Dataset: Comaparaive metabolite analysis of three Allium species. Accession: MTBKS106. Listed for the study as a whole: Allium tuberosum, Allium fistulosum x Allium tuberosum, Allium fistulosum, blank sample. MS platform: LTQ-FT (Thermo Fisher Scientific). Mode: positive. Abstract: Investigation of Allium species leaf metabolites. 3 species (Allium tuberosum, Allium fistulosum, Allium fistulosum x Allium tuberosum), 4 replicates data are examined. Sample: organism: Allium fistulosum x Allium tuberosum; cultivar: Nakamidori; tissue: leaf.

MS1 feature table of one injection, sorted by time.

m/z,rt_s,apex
583.427,3200,2.7e4
1110.635,3200,2.4e4
661.413,3200,1.6e4
778.551,3202,3.3e4
718.230,3202,2.9e4
615.396,3203,1.6e4
628.185,3204,2.5e4
537.143,3204,1.9e4
575.108,3206,2.7e4
702.202,3206,2.6e4
371.102,3206,2.1e4
382.030,3206,2.0e4
703.217,3207,7.9e4
554.168,3207,2.7e4
792.249,3207,2.6e4
470.359,3207,2.1e4
742.199,3207,1.7e4
1388.853,3207,1.6e4
537.152,3209,1.0e5
1141.668,3209,5.7e4
568.194,3209,4.5e4
717.233,3209,4.4e4
1093.246,3209,3.5e4
1139.623,3209,3.2e4
723.147,3209,2.4e4
798.166,3209,1.7e4
556.175,3210,5.5e4
871.187,3210,2.9e4
554.169,3210,2.7e4
813.377,3210,2.5e4
685.191,3210,2.1e4
814.993,3210,1.6e4
555.185,3210,1.6e4
1147.338,3210,1.6e4
519.141,3212,6.0e4
945.207,3212,3.2e4
668.179,3212,1.9e4
381.037,3213,3.5e4
1139.698,3213,2.4e4
739.357,3213,2.4e4
